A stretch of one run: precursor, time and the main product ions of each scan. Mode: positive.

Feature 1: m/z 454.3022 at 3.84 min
Ion m/z    INTENSITY
---------------------
413.2666   100.0
395.3890   16.7
412.2887   16.2
395.2620   13.3
454.2993   12.3
336.3260   7.4
337.2154   7.2
337.3295   5.6
301.1387   4.7
412.3808   3.6

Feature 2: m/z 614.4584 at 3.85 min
Ion m/z    INTENSITY
---------------------
413.2661   100.0
614.4645   91.7
177.0901   45.9
403.3057   22.7
385.2955   16.3
454.2936   14.5
537.3733   12.5
395.3838   11.5
454.3145   8.6
395.2628   8.4
412.2878   7.2
415.2268   7.2
537.4603   6.4
133.0663   6.2
537.3300   4.8
425.3280   4.5
336.1237   4.2
537.2562   4.2
239.2368   3.8
537.4077   3.6
301.1405   3.4
336.3264   3.2
537.4420   3.1
439.3352   3.0

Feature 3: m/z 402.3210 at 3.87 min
Ion m/z    INTENSITY
---------------------
402.3211   100.0
393.2948   56.2
149.0228   49.6
150.0260   49.2
151.0283   30.6
385.2951   29.2
348.3298   7.8
168.0365   7.6
167.0337   7.1
281.1656   6.5
382.2453   6.4
169.0387   5.5
382.3000   5.5
280.1623   5.2
382.2795   3.6
331.3199   3.4
313.2885   3.1
382.3714   2.5
331.2883   2.2
347.2498   2.2
382.3365   2.0
263.1481   1.9
393.3415   1.9
367.3556   1.9
382.2053   1.9
393.3677   1.8

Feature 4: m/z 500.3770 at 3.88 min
Ion m/z    INTENSITY
---------------------
478.3878   100.0
500.3798   19.3
402.3227   19.3
483.3509   9.4
311.2915   7.1
385.2942   5.9
393.2927   5.3
436.1627   3.5
175.1324   3.4
461.3637   3.1

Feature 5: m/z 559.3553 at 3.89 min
Ion m/z    INTENSITY
---------------------
559.3611   100.0
478.3874   73.7
556.4405   52.6
500.3821   39.9
556.3820   17.1
371.2244   15.6
402.3247   13.8
483.3509   12.7
59.0633    8.4
556.3514   7.1
521.3884   5.4
269.0995   4.5
251.0909   4.4
393.2988   4.1
539.4150   4.1
538.4509   3.4
311.2915   3.4
539.3939   3.1
385.2809   3.0
521.4324   2.8
385.3038   2.8
556.2867   2.7
133.0868   2.6
483.3337   2.6
556.5034   2.4
386.2874   2.2

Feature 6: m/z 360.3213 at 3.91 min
Ion m/z    INTENSITY
---------------------
163.0758   100.0
149.0230   89.7
311.2892   18.7
301.1336   14.6
239.2332   12.5
311.1409   11.7
261.1101   7.7
209.0792   7.4
88.1118    6.3
311.3137   5.6
343.1103   4.7
261.1283   4.1
59.0603    3.9
311.2314   3.4
301.1552   3.3
105.0292   3.2

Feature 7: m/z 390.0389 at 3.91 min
Ion m/z    INTENSITY
---------------------
163.0748   100.0
360.3267   82.5
149.0198   39.7
311.2958   35.9
301.1367   17.8
360.1769   14.6
373.3149   14.2
360.3691   11.8
239.2391   10.2
360.1945   9.7
261.1250   7.7
294.2058   7.6
150.0335   7.2
343.1443   6.8
355.2766   5.5
301.1605   5.1
360.2299   4.2
293.2070   3.8
261.1021   3.6
112.0452   3.1

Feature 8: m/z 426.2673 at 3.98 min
Ion m/z    INTENSITY
---------------------
312.3256   100.0
409.2787   70.3
353.3427   48.7
370.3480   32.0
409.3619   22.1
101.0595   14.8
391.3569   14.4
217.1418   9.6
370.2046   8.0
370.3835   7.1
408.3926   6.7
370.2939   6.4
175.1336   5.7
88.1124    5.2
275.1861   4.9
373.3474   4.7
159.0997   4.5
203.1312   3.9
59.0515    3.4
87.0444    3.1
59.0625    3.1
409.4068   3.0

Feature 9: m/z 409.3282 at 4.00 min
Ion m/z    INTENSITY
---------------------
338.3411   100.0
149.0226   93.1
409.3270   91.9
150.0260   45.7
392.2875   34.7
321.3149   19.0
167.0321   15.4
303.3020   9.5
369.3376   9.2
369.3596   8.9
280.1639   7.7
168.0370   7.2
338.2177   5.1
369.2595   4.5
369.1928   4.3
279.1578   4.2
256.2643   3.7
352.2349   3.4
71.0866    3.4
301.1422   3.4
391.3616   3.1

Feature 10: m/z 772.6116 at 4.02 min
Ion m/z    INTENSITY
---------------------
430.3867   100.0
772.6126   22.4
297.2779   15.8
174.1482   7.0
184.0720   5.6

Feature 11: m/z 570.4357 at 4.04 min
Ion m/z    INTENSITY
---------------------
440.3156   100.0
303.2899   87.4
177.0898   65.2
570.4376   55.2
405.3757   15.0
423.3250   11.2
440.3787   9.0
133.0645   8.6
423.3755   6.9
371.2085   6.4
423.2549   6.0
231.1642   5.8
203.1298   4.7
261.1741   3.4
440.4269   3.1
387.3575   3.0

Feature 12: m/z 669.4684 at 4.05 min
Ion m/z    INTENSITY
---------------------
219.1739   100.0
669.4698   54.5
570.4357   54.1
177.0903   38.9
303.2888   31.6
440.3363   30.5
440.2841   23.1
570.3818   16.3
570.4781   16.2
371.2096   10.2
596.3679   9.9
423.3816   9.6
570.3453   8.6
59.0627    7.9
423.3170   6.5
413.2391   4.1
405.3867   3.4
279.1875   3.2

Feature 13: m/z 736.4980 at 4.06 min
Ion m/z    INTENSITY
---------------------
695.4821   100.0
580.5400   97.2
219.1741   94.6
695.3565   42.0
736.5017   36.2
678.4469   29.1
669.4774   22.5
570.4434   16.6
695.3951   8.6
570.4001   7.5
669.4408   7.0
242.1136   6.6
695.5826   6.5
59.0625    5.9
413.2755   5.8
440.2801   5.7
440.3252   5.0
570.4879   4.8
669.5237   4.7
669.3608   4.2
579.5377   4.2
303.2862   3.7
622.4000   3.6
669.3995   3.4
408.2630   3.3

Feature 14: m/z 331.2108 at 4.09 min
Ion m/z    INTENSITY
---------------------
326.3395   100.0
331.2102   34.0
309.2272   19.2
256.2621   8.8
149.0221   5.4
314.1476   5.0
150.0260   3.9

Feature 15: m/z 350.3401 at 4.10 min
Ion m/z    INTENSITY
---------------------
350.3405   100.0
326.3415   51.5
331.2078   46.8
309.2286   12.6
314.1469   6.1
149.0219   5.5
256.2654   4.0
150.0261   3.8
333.2983   3.6
151.0943   2.5
331.1620   2.2
313.2781   2.0
205.0858   2.0
331.3104   1.7

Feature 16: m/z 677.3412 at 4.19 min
Ion m/z    INTENSITY
---------------------
371.3130   100.0
677.3452   43.2
259.1897   20.1
241.1782   8.1
388.3440   7.3
59.0631    7.2
147.0643   5.4
371.2168   3.4

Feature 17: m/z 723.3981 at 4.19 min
Ion m/z    INTENSITY
---------------------
723.3991   100.0
677.3477   73.2
677.4943   45.9
371.3146   41.4
59.0630    12.0
259.1895   7.9
388.3389   3.5
219.1720   2.5
579.5446   2.3
617.2006   2.3

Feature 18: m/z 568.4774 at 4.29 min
Ion m/z    INTENSITY
---------------------
568.4695   100.0
371.1017   25.7
519.1406   20.6
551.3921   20.3
299.0629   20.1
417.3214   17.8
550.4456   15.1
399.3113   15.1
355.0709   14.3
237.0793   14.2
503.1069   5.9
223.0623   5.9
533.3903   5.2
551.4549   5.1
533.4562   4.9
415.0355   3.7
297.0818   3.6
285.0108   3.5
551.4846   3.4
519.4402   2.8
551.3253   2.8
359.0244   2.8
210.1481   2.7
533.4840   2.5
238.1774   2.5
225.0441   2.4
167.0558   1.9
178.1248   1.7

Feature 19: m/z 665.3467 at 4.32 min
Ion m/z    INTENSITY
---------------------
577.3887   100.0
594.4205   88.9
443.3130   14.9
665.3480   13.4
326.3403   11.6
119.0859   10.4
419.3079   6.2
133.0636   6.1
419.3321   5.2
457.2961   4.6
237.1655   4.5
279.1151   3.8
594.3132   3.8
594.5315   3.2
405.2963   3.2
396.2516   3.0

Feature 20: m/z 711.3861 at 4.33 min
Ion m/z    INTENSITY
---------------------
711.3896   100.0
577.3889   95.9
594.4186   86.5
665.3484   29.8
665.4860   24.6
443.3173   11.9
59.0627    10.9
326.3467   10.0
419.3152   8.1
237.1646   7.9
665.4202   7.0
405.3061   6.5
665.3824   5.4
665.5613   4.7
411.1696   4.3
405.3286   4.2
419.3978   4.2
457.2896   3.7
279.1330   3.3
396.2573   3.2
594.5134   2.9

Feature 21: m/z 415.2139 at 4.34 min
Ion m/z    INTENSITY
---------------------
312.3258   100.0
384.3355   12.5
367.2706   12.1
119.0841   7.3
367.3608   4.9
415.2146   4.4
302.1452   4.0
384.3045   3.8
317.2007   3.1

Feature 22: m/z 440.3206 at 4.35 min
Ion m/z    INTENSITY
---------------------
312.3239   100.0
415.2711   28.0
440.3206   13.4
367.2659   10.9
384.3324   10.9
399.3478   10.7
384.2985   8.8
423.2520   7.9
416.3138   7.7
135.0805   7.3
416.2614   6.2
191.1400   6.2
367.3620   6.2
287.1592   5.3
115.0752   5.0
343.2278   4.7
367.3039   4.1
117.0874   4.1
193.1264   4.0
233.1744   3.9
415.1886   3.8
203.1271   3.8
349.3155   3.5
302.1516   3.5
59.0510    3.4
317.1153   3.2
405.3896   3.2
87.0453    3.1

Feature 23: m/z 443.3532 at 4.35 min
Ion m/z    INTENSITY
---------------------
312.3261   100.0
415.2653   40.1
440.2911   31.3
416.3179   20.5
367.2701   19.7
426.3163   14.7
170.0798   14.2
367.3586   13.3
384.3342   10.6
416.2700   8.5
415.2271   8.5
415.3484   8.5
384.3043   8.2
191.1475   8.0
405.3733   7.5
367.3336   7.1
343.2365   6.9
59.0608    6.8
399.3521   5.6
440.3304   5.2
440.3213   4.7
415.2013   4.7
399.3338   4.6
381.3289   4.5
405.2954   4.2
287.1580   3.9
423.2503   3.8
398.2993   3.7

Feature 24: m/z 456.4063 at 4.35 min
Ion m/z    INTENSITY
---------------------
312.3249   100.0
415.2716   36.5
440.2824   22.2
456.4085   17.5
367.2857   16.2
443.3437   16.1
416.2732   15.3
440.3106   13.1
423.3737   12.2
367.2651   12.1
443.2541   11.8
389.3434   11.6
421.3892   11.0
170.0819   10.5
384.2844   10.0
367.3620   8.8
443.3203   8.6
415.3149   7.3
191.1435   7.1
384.3471   7.0
416.3121   6.8
302.1446   6.7
331.2275   6.5
440.3286   6.4
426.3315   6.3
127.0692   5.7
440.3770   5.4
426.3033   5.3

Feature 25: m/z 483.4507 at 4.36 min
Ion m/z    INTENSITY
---------------------
312.3232   100.0
415.2659   60.4
440.3031   52.6
270.2790   36.2
443.3260   26.0
456.3676   25.0
426.3129   23.5
456.3993   22.0
343.2354   15.3
389.3489   15.0
440.2678   14.7
456.4326   14.1
443.2280   13.0
456.3156   12.1
381.3323   11.3
59.0629    11.2
173.0532   10.9
443.2836   10.4
193.1154   10.3
361.3582   10.2
175.1371   9.8
407.3455   9.6
416.2910   9.3
399.3432   9.1
384.3282   8.9
317.1802   8.8
440.4022   8.7
287.1718   8.4

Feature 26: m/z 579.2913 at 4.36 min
Ion m/z    INTENSITY
---------------------
301.1401   100.0
312.3260   25.4
415.2748   15.2
579.2851   10.5
270.2757   9.4
456.4077   8.6
440.2814   6.5
439.3649   5.1
440.3146   4.3
389.3317   4.2
367.2701   4.1
384.3311   4.0
483.2934   3.9
423.3860   3.7
416.3301   3.7
399.3465   3.6
483.3368   3.5
343.2316   3.5
483.3858   3.4
456.3252   3.3
483.2058   3.2

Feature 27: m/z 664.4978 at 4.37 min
Ion m/z    INTENSITY
---------------------
301.1404   100.0
635.4429   27.5
415.2739   14.8
312.3254   10.3
579.3187   7.4
270.2781   6.8
579.5385   6.8
443.3378   6.2
483.2885   4.6
440.3003   4.6
456.4014   4.4
579.2849   4.3
579.4459   4.0
423.2785   3.8
579.3936   3.8
456.3053   3.4
483.3582   3.3
384.3405   3.2

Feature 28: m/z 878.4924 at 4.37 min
Ion m/z    INTENSITY
---------------------
878.4987   100.0
693.4908   96.8
301.1409   31.5
579.2943   7.2
664.4998   5.5
635.4542   4.8
635.4262   4.3
312.3253   3.8
664.3890   3.6
415.2687   3.6
440.2964   3.3
664.4611   3.1

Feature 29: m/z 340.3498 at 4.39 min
Ion m/z    INTENSITY
---------------------
149.0229   100.0
151.0280   67.8
150.0263   59.2
340.3528   57.8
207.0901   13.7
281.1659   11.7
323.3192   5.6
131.0715   4.7
206.0938   3.7
205.0854   3.6
305.3132   3.2

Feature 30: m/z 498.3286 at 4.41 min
Ion m/z    INTENSITY
---------------------
478.3898   100.0
350.3407   16.0
366.2662   11.0
498.3335   10.3
340.3452   5.6
481.4115   4.0
366.1457   3.2

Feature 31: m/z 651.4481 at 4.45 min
Ion m/z    INTENSITY
---------------------
301.1407   100.0
651.4486   43.7
416.2548   31.6
198.0868   30.3
621.3065   21.6
638.4774   20.7
219.1741   20.4
360.3250   8.3
638.3282   7.0
634.4163   6.7
261.1140   3.9

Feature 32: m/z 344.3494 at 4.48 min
Ion m/z    INTENSITY
---------------------
338.3422   100.0
344.3499   20.4
321.3154   17.8
303.3036   12.6
327.0761   3.7

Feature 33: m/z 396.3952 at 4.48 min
Ion m/z    INTENSITY
---------------------
338.3424   100.0
59.0627    45.6
321.3159   13.2
303.3047   6.9
396.3936   5.6

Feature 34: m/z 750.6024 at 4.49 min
Ion m/z    INTENSITY
---------------------
413.2662   100.0
338.3419   50.9
750.5988   11.9
396.3956   6.6
321.3160   5.9
396.2602   3.9
303.3055   3.4

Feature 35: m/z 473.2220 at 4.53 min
Ion m/z    INTENSITY
---------------------
417.1585   100.0
473.2214   50.5
361.0957   10.5
147.0200   9.4
165.0303   6.8
305.0333   4.7
229.0018   4.6
147.1163   3.7

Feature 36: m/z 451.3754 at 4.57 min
Ion m/z    INTENSITY
---------------------
417.1594   100.0
451.3753   78.9
411.3849   16.1
429.2480   11.7
393.3748   8.3
361.0971   5.2
229.0012   5.2
59.0628    4.9
305.0363   3.5
279.1199   3.2
335.1729   3.2
223.0520   3.0

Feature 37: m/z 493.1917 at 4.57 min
Ion m/z    INTENSITY
---------------------
451.3746   100.0
417.1573   79.5
493.1908   22.0
411.3821   10.7
223.0526   8.1
393.3717   6.5
361.0945   6.5
429.2476   5.4
102.1277   4.9
229.0051   3.7
159.0797   3.3
241.0655   3.1

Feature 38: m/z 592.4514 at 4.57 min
Ion m/z    INTENSITY
---------------------
592.4495   100.0
451.3733   86.5
417.1591   62.6
493.1864   37.2
223.0517   12.5
411.3779   11.1
429.2332   4.9
241.0675   4.5
451.3321   4.0
493.4048   3.9
451.2859   3.6
159.0792   3.0
305.0351   2.9
335.1716   2.8
393.3742   2.7
279.1129   2.6

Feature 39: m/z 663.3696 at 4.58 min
Ion m/z    INTENSITY
---------------------
643.2927   100.0
626.4106   75.7
592.4484   54.1
663.3669   41.3
643.4430   26.9
451.3772   19.2
417.1567   9.4
493.1885   8.5
506.3578   6.0
59.0637    4.3
661.3131   3.1

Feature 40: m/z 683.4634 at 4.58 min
Ion m/z    INTENSITY
---------------------
683.4609   100.0
643.2911   30.8
626.4111   25.9
663.3665   19.0
592.4483   16.2
59.0630    11.2
643.4375   8.6
451.3756   5.5
663.4404   2.6
417.1563   2.1
493.1895   1.4
506.3578   1.3
661.3055   1.1

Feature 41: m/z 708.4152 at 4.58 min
Ion m/z    INTENSITY
---------------------
708.4147   100.0
683.4629   57.7
88.1134    18.0
643.2872   13.7
663.3674   8.1
626.4139   7.2
592.4520   5.6
643.4426   3.3

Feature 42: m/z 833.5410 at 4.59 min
Ion m/z    INTENSITY
---------------------
708.4146   100.0
833.5398   46.6
683.4588   34.0
826.5014   17.9
592.2681   8.1
643.2885   6.6
417.1609   5.7
708.5020   5.4
626.4126   4.2
219.1743   3.8

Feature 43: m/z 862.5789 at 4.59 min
Ion m/z    INTENSITY
---------------------
708.4127   100.0
833.5410   57.8
683.4669   27.3
592.2689   13.7
826.4880   11.7
417.1582   9.2
648.3285   7.9
826.5262   5.4
219.1707   4.2
704.3832   3.6
643.3047   3.4
626.4075   3.1

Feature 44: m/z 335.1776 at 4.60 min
Ion m/z    INTENSITY
---------------------
335.1783   100.0
271.2022   40.0
215.1447   23.7
57.0726    16.8
59.0608    15.5
149.0230   9.9

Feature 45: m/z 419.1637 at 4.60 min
Ion m/z    INTENSITY
---------------------
149.0226   100.0
419.1637   43.8
71.0870    32.6
293.1750   17.7
275.1645   17.2
85.1025    16.6
57.0725    14.0
335.1803   12.3
335.1247   12.2
127.1497   11.4
167.0335   8.9
337.1817   4.4
363.1095   3.6

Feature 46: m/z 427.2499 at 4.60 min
Ion m/z    INTENSITY
---------------------
149.0217   100.0
419.3174   87.0
419.1679   53.2
427.2500   24.9
293.1753   21.6
275.1726   10.6
335.1804   9.1
335.1255   7.7
167.0343   7.7
275.1578   5.5
148.1192   4.0
214.9857   3.9
419.2217   3.6
307.0261   3.6
363.0961   3.4
232.9915   3.3
337.1932   3.1

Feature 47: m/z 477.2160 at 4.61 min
Ion m/z    INTENSITY
---------------------
417.1595   100.0
335.1773   19.3
361.0965   14.8
279.1144   10.3
271.2057   5.9
305.0345   5.8
223.0506   5.5
215.1429   4.1

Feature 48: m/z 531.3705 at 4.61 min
Ion m/z    INTENSITY
---------------------
417.1611   100.0
335.1780   26.8
361.0968   20.9
279.1141   14.2
271.2072   11.9
531.3733   11.1
305.0347   9.8
223.0536   9.3
215.1427   7.5
241.0616   3.3

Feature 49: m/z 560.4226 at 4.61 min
Ion m/z    INTENSITY
---------------------
417.1588   100.0
335.1755   28.9
361.0983   20.8
279.1122   15.8
560.4208   15.8
531.3633   12.4
223.0538   10.9
305.0352   10.7
271.2092   8.7
88.1123    7.2
531.3886   7.0
215.1441   6.2
241.0593   3.3

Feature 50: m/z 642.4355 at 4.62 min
Ion m/z    INTENSITY
---------------------
509.1862   100.0
621.3123   54.8
453.1234   48.9
565.2501   25.4
279.1145   20.0
223.0516   19.6
625.3229   14.7
397.0600   12.7
335.1783   12.2
271.2062   11.3
433.1560   8.7
215.1431   6.2
297.1264   5.7
625.4128   5.4
241.0636   5.0
642.4333   3.8
243.1719   3.3

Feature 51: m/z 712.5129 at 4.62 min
Ion m/z    INTENSITY
---------------------
509.1861   100.0
621.3101   51.1
625.3237   49.1
453.1212   37.2
565.2559   21.0
625.4033   18.9
513.1948   8.9
569.2619   7.7
642.4453   7.5
279.1110   6.8
512.1979   6.7
397.0599   6.4
335.1762   4.9
223.0493   4.2
642.3593   4.0
433.1586   3.9
385.2994   3.3
505.3640   3.1

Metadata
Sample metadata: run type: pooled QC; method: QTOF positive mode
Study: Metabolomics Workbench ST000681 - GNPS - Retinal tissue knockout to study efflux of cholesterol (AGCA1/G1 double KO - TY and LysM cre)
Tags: Metabolomics Workbench, ST000681, MS analysis
